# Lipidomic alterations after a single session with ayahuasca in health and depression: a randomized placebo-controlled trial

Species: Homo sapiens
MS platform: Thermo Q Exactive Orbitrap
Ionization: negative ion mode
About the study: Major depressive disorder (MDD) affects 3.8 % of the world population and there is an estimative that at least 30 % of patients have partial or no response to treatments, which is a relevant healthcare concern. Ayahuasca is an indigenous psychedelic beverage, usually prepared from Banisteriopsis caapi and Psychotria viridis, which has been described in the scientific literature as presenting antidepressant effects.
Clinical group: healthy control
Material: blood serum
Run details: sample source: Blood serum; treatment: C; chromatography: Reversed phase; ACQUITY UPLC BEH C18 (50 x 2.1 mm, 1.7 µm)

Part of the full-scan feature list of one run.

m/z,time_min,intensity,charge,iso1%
444.8635,0.72,2.3e5,-,-
142.9097,0.72,1.6e5,-,-
208.9430,0.74,1.3e5,-,-
332.8594,0.74,1.2e5,-,-
169.8339,0.75,4.4e5,-,-
181.0003,0.75,4.3e5,-,-
230.9967,0.75,3.2e5,-,-
195.9998,0.75,2.3e5,-,-
208.9242,0.75,2.3e5,-,-
357.0074,0.75,1.3e5,-,-
562.9968,0.75,1.2e5,-,-
341.1601,0.75,1.1e5,-,-
209.0135,0.75,8.0e4,-,-
313.2384,0.75,7.9e4,-,-
261.1343,0.75,7.5e4,-,-
425.0532,0.76,4.2e5,1,32
140.9864,0.76,4.2e5,-,-
243.0872,0.76,4.1e5,-,-
165.0053,0.76,3.9e5,-,-
167.8366,0.76,3.8e5,-,-
245.0488,0.76,3.7e5,-,-
455.1380,0.76,3.5e5,1,32
132.9543,0.76,3.5e5,-,-
212.8773,0.76,3.3e5,-,-
213.0221,0.76,3.2e5,-,-
231.0873,0.76,3.1e5,-,-
129.0194,0.76,3.1e5,-,-
191.0197,0.76,3.0e5,-,-
257.1030,0.76,2.5e5,-,-
567.2075,0.76,2.5e5,-,-
318.8317,0.76,2.5e5,-,-
385.1503,0.76,2.5e5,-,-
171.8314,0.76,2.3e5,-,-
230.0168,0.76,2.2e5,-,-
115.0037,0.76,2.2e5,-,-
133.9917,0.76,2.2e5,-,-
194.9275,0.76,2.1e5,-,-
281.9736,0.76,2.0e5,-,-
217.0717,0.76,1.9e5,-,-
229.0716,0.76,1.8e5,-,-
410.7320,0.76,1.8e5,-,-
251.9807,0.76,1.8e5,-,-
254.9819,0.76,1.7e5,-,-
174.0408,0.76,1.7e5,-,-
191.0560,0.76,1.6e5,-,-
199.0110,0.76,1.6e5,-,-
385.1690,0.76,1.5e5,-,-
175.0247,0.76,1.5e5,-,-
245.0664,0.76,1.4e5,-,-
412.9801,0.76,1.4e5,-,-
494.7048,0.76,1.4e5,-,-
175.0610,0.76,1.4e5,-,-
383.1536,0.76,1.3e5,-,-
153.0194,0.76,1.3e5,-,-
329.1519,0.76,1.3e5,-,-
387.1659,0.76,1.3e5,-,-
253.1444,0.76,1.2e5,-,-
436.7458,0.76,1.2e5,-,-
201.0404,0.76,1.2e5,-,-
112.9993,0.76,1.1e5,-,-
231.1236,0.76,9.7e4,-,-
233.0665,0.76,9.4e4,-,-
285.1343,0.76,9.2e4,-,-
269.1395,0.76,9.2e4,-,-
225.1131,0.76,8.5e4,-,-
412.7289,0.76,8.3e4,-,-
303.1449,0.76,8.1e4,-,-
199.0069,0.76,8.0e4,-,-
181.0137,0.76,7.4e4,-,-
150.8865,0.77,4.5e5,-,-
192.9585,0.77,4.5e5,-,-
152.8836,0.77,4.3e5,-,-
236.8562,0.77,4.3e5,-,-
136.8631,0.77,3.7e5,-,-
182.0319,0.77,3.7e5,-,-
165.0192,0.77,3.5e5,-,-
202.9971,0.77,3.4e5,-,-
147.0299,0.77,3.0e5,-,-
260.8733,0.77,2.4e5,-,-
201.0768,0.77,2.3e5,-,-
273.1345,0.77,2.2e5,-,-
259.1187,0.77,2.2e5,-,-
133.0142,0.77,2.2e5,-,-
273.0980,0.77,2.2e5,-,-
215.1286,0.77,2.1e5,-,-
259.0822,0.77,2.0e5,-,-
214.8743,0.77,2.0e5,-,-
199.0612,0.77,2.0e5,-,-
135.8947,0.77,1.9e5,-,-
203.0562,0.77,1.8e5,-,-
217.1080,0.77,1.8e5,-,-
227.1289,0.77,1.7e5,-,-
183.0159,0.77,1.7e5,-,-
350.7763,0.77,1.6e5,-,-
197.0818,0.77,1.5e5,-,-
235.0613,0.77,1.5e5,-,-
243.1599,0.77,1.5e5,-,-
376.7903,0.77,1.5e5,-,-
289.1293,0.77,1.4e5,-,-
355.0350,0.77,1.4e5,-,-
168.9140,0.77,1.4e5,-,-
159.0297,0.77,1.4e5,-,-
163.0249,0.77,1.4e5,-,-
182.0456,0.77,1.3e5,-,-
285.2072,0.77,1.3e5,-,-
204.9939,0.77,1.2e5,-,-
205.0717,0.77,1.2e5,-,-
143.0349,0.77,1.2e5,-,-
241.0717,0.77,1.2e5,-,-
194.9555,0.77,1.2e5,-,-
257.1760,0.77,1.1e5,-,-
177.0404,0.77,1.1e5,-,-
443.1922,0.77,1.0e5,-,-
434.7490,0.77,9.9e4,-,-
219.0509,0.77,9.8e4,-,-
215.0561,0.77,9.8e4,-,-
317.1239,0.77,9.7e4,-,-
503.0304,0.77,9.6e4,-,-
179.0712,0.77,9.2e4,-,-
244.9080,0.77,9.0e4,-,-
283.1551,0.77,8.0e4,-,-
345.1553,0.77,7.9e4,-,-
387.1844,0.77,7.6e4,-,-
245.1392,0.77,7.3e4,-,-
176.9006,0.78,3.9e5,-,-
292.8180,0.78,3.7e5,-,-
266.8040,0.78,3.5e5,-,-
294.8148,0.78,3.3e5,-,-
270.7980,0.78,3.3e5,-,-
210.9383,0.78,3.2e5,-,-
351.1212,0.78,3.2e5,-,-
229.1079,0.78,2.5e5,-,-
397.2052,0.78,2.4e5,-,-
445.2079,0.78,2.4e5,-,-
178.0509,0.78,2.3e5,-,-
161.0455,0.78,2.0e5,-,-
227.0925,0.78,1.9e5,-,-
352.7735,0.78,1.9e5,-,-
210.8422,0.78,1.9e5,-,-
326.7595,0.78,1.9e5,-,-
243.1236,0.78,1.8e5,-,-
220.9414,0.78,1.7e5,-,-
219.0875,0.78,1.7e5,-,-
229.1444,0.78,1.6e5,-,-
189.0769,0.78,1.5e5,-,-
287.1137,0.78,1.5e5,-,-
178.8977,0.78,1.5e5,-,-
296.8119,0.78,1.4e5,-,-
328.7565,0.78,1.4e5,-,-
301.1292,0.78,1.4e5,-,-
272.7950,0.78,1.4e5,-,-
481.1846,0.78,1.4e5,-,-
213.0769,0.78,1.3e5,-,-
331.1398,0.78,1.2e5,-,-
313.1295,0.78,1.2e5,-,-
526.6490,0.78,1.2e5,-,-
375.1659,0.78,1.1e5,-,-
238.8913,0.78,1.1e5,-,-
212.8393,0.78,1.0e5,-,-
231.0506,0.78,1.0e5,-,-
528.6459,0.78,9.9e4,-,-
195.1025,0.78,9.9e4,-,-
224.9796,0.78,9.8e4,-,-
299.1863,0.78,9.7e4,-,-
162.8390,0.78,9.7e4,-,-
387.2024,0.78,8.0e4,-,-
315.1810,0.78,7.8e4,-,-
315.1449,0.80,4.3e5,-,-
267.1238,0.80,4.2e5,-,-
178.9631,0.80,3.8e5,-,-
256.9195,0.80,3.8e5,-,-
215.0924,0.80,3.0e5,-,-
171.0663,0.80,2.9e5,-,-
181.0506,0.80,1.9e5,-,-
258.9161,0.80,1.6e5,-,-
203.0925,0.80,1.6e5,-,-
575.2700,0.80,1.2e5,-,-
341.1963,0.80,7.3e4,-,-
290.9058,0.81,4.5e5,-,-
325.1329,0.81,2.8e5,-,-
198.9755,0.81,1.7e5,-,-
514.2841,0.81,1.5e5,-,-
237.9503,0.81,1.4e5,-,-
230.9164,0.81,1.2e5,-,-
258.9035,0.81,1.2e5,-,-
372.8862,0.81,1.1e5,-,-
290.8834,0.81,1.0e5,-,-
167.0713,0.81,8.4e4,-,-
185.0818,0.82,4.1e5,-,-
141.0110,0.82,3.6e5,-,-
330.9558,0.82,2.9e5,-,-
282.9481,0.82,2.4e5,-,-
251.9987,0.82,2.2e5,-,-
140.9129,0.82,2.0e5,-,-
186.1134,0.82,1.5e5,-,-
350.8496,0.82,1.0e5,-,-
114.9363,0.82,1.0e5,-,-
213.0129,0.83,2.1e5,-,-
117.0557,0.83,2.0e5,-,-
131.0713,0.83,2.0e5,-,-
